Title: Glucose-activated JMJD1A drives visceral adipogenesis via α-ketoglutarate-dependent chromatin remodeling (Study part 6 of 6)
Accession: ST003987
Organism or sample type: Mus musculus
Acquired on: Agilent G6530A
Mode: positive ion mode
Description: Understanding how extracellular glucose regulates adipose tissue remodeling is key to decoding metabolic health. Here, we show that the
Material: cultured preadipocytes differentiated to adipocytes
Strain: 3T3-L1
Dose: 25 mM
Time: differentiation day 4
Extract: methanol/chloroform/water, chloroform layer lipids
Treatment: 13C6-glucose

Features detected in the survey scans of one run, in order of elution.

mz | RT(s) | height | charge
168.122 | 932 | 2.4e2 | -
280.160 | 933 | 3.0e2 | -
841.663 | 933 | 4.0e2 | 1
139.080 | 933 | 2.4e2 | -
876.772 | 934 | 6.7e2 | 1
850.760 | 934 | 6.2e2 | -
549.488 | 934 | 3.8e2 | 1
864.784 | 934 | 3.2e2 | -
426.371 | 934 | 2.8e2 | -
862.779 | 935 | 6.9e2 | -
172.147 | 935 | 5.0e2 | -
101.067 | 935 | 3.4e2 | -
239.153 | 935 | 2.3e2 | -
143.112 | 936 | 2.3e2 | -
311.310 | 937 | 5.4e2 | -
150.028 | 937 | 4.4e2 | -
561.557 | 937 | 2.9e2 | -
858.754 | 937 | 2.6e2 | -
117.095 | 937 | 2.4e2 | -
280.164 | 937 | 2.6e2 | -
153.095 | 937 | 2.4e2 | -
205.146 | 937 | 2.3e2 | -
101.108 | 938 | 5.1e2 | -
105.034 | 938 | 2.2e2 | -
241.177 | 939 | 2.7e2 | -
373.263 | 939 | 2.5e2 | -
149.059 | 939 | 2.4e2 | -
851.724 | 939 | 3.8e2 | -
852.712 | 939 | 2.5e2 | -
902.785 | 939 | 2.3e2 | -
144.105 | 939 | 2.3e2 | -
428.378 | 940 | 3.8e2 | -
888.793 | 940 | 2.6e2 | 1
125.098 | 940 | 2.2e2 | -
280.160 | 941 | 4.5e2 | -
437.343 | 941 | 2.7e2 | -
145.097 | 941 | 2.5e2 | -
203.130 | 941 | 2.3e2 | -
139.116 | 941 | 2.2e2 | -
142.122 | 941 | 6.1e2 | -
921.769 | 941 | 3.2e2 | 1
168.119 | 941 | 2.4e2 | -
155.110 | 941 | 2.2e2 | -
366.368 | 942 | 6.4e2 | -
114.107 | 942 | 3.9e2 | -
107.070 | 942 | 2.8e2 | -
127.082 | 942 | 2.7e2 | -
393.285 | 943 | 3.9e2 | -
283.266 | 943 | 3.0e2 | -
125.100 | 943 | 2.8e2 | -
249.205 | 943 | 2.5e2 | -
101.062 | 943 | 2.4e2 | -
813.689 | 943 | 3.7e2 | -
172.098 | 943 | 2.2e2 | -
239.147 | 944 | 2.4e2 | -
285.297 | 944 | 2.2e2 | -
339.345 | 945 | 7.9e2 | 1
864.771 | 945 | 2.6e2 | -
838.766 | 945 | 2.6e2 | -
875.788 | 945 | 2.4e2 | -
829.664 | 945 | 2.2e2 | -
311.314 | 945 | 3.9e2 | -
402.287 | 945 | 2.1e2 | -
331.216 | 946 | 3.1e2 | -
347.249 | 946 | 2.8e2 | -
792.701 | 946 | 2.3e2 | -
141.114 | 946 | 2.2e2 | -
281.212 | 947 | 2.8e2 | -
109.101 | 947 | 5.1e2 | -
139.119 | 947 | 3.3e2 | -
424.261 | 947 | 3.0e2 | -
413.265 | 947 | 2.7e2 | -
209.201 | 948 | 5.0e2 | -
280.165 | 948 | 4.0e2 | -
101.105 | 948 | 3.4e2 | -
255.227 | 948 | 3.4e2 | -
864.786 | 948 | 3.1e2 | -
202.144 | 948 | 2.5e2 | -
923.787 | 948 | 2.4e2 | -
840.712 | 948 | 2.2e2 | -
426.366 | 949 | 3.7e2 | -
133.089 | 949 | 3.0e2 | -
188.129 | 949 | 4.6e2 | -
185.116 | 949 | 4.1e2 | -
111.117 | 949 | 4.0e2 | -
128.106 | 949 | 2.6e2 | -
272.253 | 949 | 2.4e2 | -
371.312 | 949 | 2.2e2 | -
863.779 | 950 | 4.3e2 | -
854.061 | 950 | 2.9e2 | -
839.708 | 950 | 2.5e2 | -
435.320 | 950 | 2.4e2 | -
778.724 | 950 | 2.3e2 | -
300.286 | 951 | 2.7e2 | -
145.099 | 951 | 2.4e2 | -
237.181 | 951 | 3.6e2 | -
324.234 | 951 | 2.6e2 | -
297.243 | 951 | 2.6e2 | -
256.259 | 952 | 2.3e2 | -
100.112 | 953 | 5.7e2 | -
366.372 | 954 | 8.0e2 | 1
801.691 | 954 | 3.8e2 | 1
884.766 | 954 | 3.3e2 | -
282.275 | 954 | 2.9e2 | -
253.211 | 954 | 2.4e2 | -
115.080 | 954 | 2.4e2 | -
428.383 | 955 | 3.8e2 | -
523.476 | 955 | 3.0e2 | -
313.330 | 955 | 2.8e2 | -
402.289 | 955 | 2.2e2 | -
269.216 | 956 | 4.7e2 | -
114.106 | 956 | 3.7e2 | -
228.229 | 957 | 2.5e2 | -
282.281 | 957 | 3.0e2 | -
207.161 | 958 | 3.5e2 | -
422.230 | 958 | 2.5e2 | -
114.093 | 958 | 2.4e2 | -
107.073 | 958 | 2.3e2 | -
185.115 | 959 | 3.8e2 | -
107.069 | 959 | 2.7e2 | -
865.797 | 959 | 2.7e2 | -
128.106 | 959 | 2.4e2 | -
239.152 | 959 | 2.3e2 | -
115.076 | 959 | 2.2e2 | -
209.198 | 959 | 4.5e2 | -
269.244 | 959 | 3.0e2 | -
125.071 | 959 | 2.3e2 | -
551.496 | 959 | 2.3e2 | -
878.792 | 960 | 5.5e2 | 1
843.681 | 960 | 4.6e2 | 1
549.485 | 960 | 3.0e2 | 1
157.125 | 960 | 2.4e2 | -
866.789 | 960 | 2.2e2 | -
308.294 | 961 | 3.3e2 | -
125.096 | 961 | 2.9e2 | -
227.201 | 961 | 2.6e2 | -
112.075 | 961 | 2.4e2 | -
896.767 | 962 | 7.8e2 | -
111.088 | 962 | 4.3e2 | -
155.068 | 962 | 3.2e2 | -
434.248 | 962 | 2.6e2 | -
248.164 | 963 | 3.6e2 | -
281.210 | 963 | 2.6e2 | -
167.107 | 963 | 2.4e2 | -
347.242 | 963 | 2.3e2 | -
852.787 | 964 | 5.7e2 | -
899.787 | 964 | 4.0e2 | -
150.025 | 964 | 3.0e2 | -
101.065 | 964 | 2.8e2 | -
297.243 | 965 | 2.6e2 | -
853.726 | 965 | 7.4e2 | 1
904.801 | 965 | 4.4e2 | 1
854.052 | 965 | 2.6e2 | -
128.107 | 965 | 2.4e2 | -
365.358 | 966 | 5.7e2 | -
496.541 | 966 | 5.2e2 | -
869.699 | 966 | 3.5e2 | -
143.119 | 966 | 2.3e2 | -
205.138 | 966 | 2.2e2 | -
922.783 | 967 | 7.6e2 | -
105.068 | 967 | 3.6e2 | -
241.175 | 967 | 3.3e2 | -
203.125 | 967 | 2.4e2 | -
280.164 | 967 | 3.0e2 | -
890.814 | 968 | 4.2e2 | 1
188.130 | 968 | 3.2e2 | -
237.179 | 968 | 2.9e2 | -
141.109 | 968 | 2.4e2 | -
923.783 | 969 | 4.2e2 | -
155.072 | 969 | 2.8e2 | -
924.012 | 969 | 2.7e2 | -
130.089 | 969 | 2.5e2 | -
183.096 | 969 | 2.4e2 | -
169.084 | 969 | 2.2e2 | -
202.146 | 971 | 2.4e2 | -
168.123 | 971 | 2.4e2 | -
209.202 | 972 | 5.5e2 | -
253.185 | 972 | 2.5e2 | -
879.741 | 972 | 2.3e2 | -
199.171 | 973 | 3.4e2 | -
903.817 | 973 | 3.4e2 | -
226.194 | 973 | 2.9e2 | -
168.120 | 973 | 2.3e2 | -
152.105 | 973 | 2.2e2 | -
143.115 | 974 | 2.5e2 | -
205.147 | 974 | 2.4e2 | -
324.231 | 975 | 2.8e2 | -
127.149 | 975 | 2.1e2 | -
902.808 | 975 | 5.6e2 | -
424.262 | 975 | 3.6e2 | -
219.175 | 975 | 3.1e2 | -
253.217 | 975 | 2.8e2 | -
185.116 | 976 | 4.0e2 | -
155.107 | 976 | 2.9e2 | -
127.113 | 977 | 3.1e2 | -
112.079 | 977 | 2.5e2 | -
255.231 | 978 | 4.8e2 | -
924.798 | 979 | 7.8e2 | 1
925.793 | 979 | 5.5e2 | -
780.740 | 979 | 5.3e2 | 1
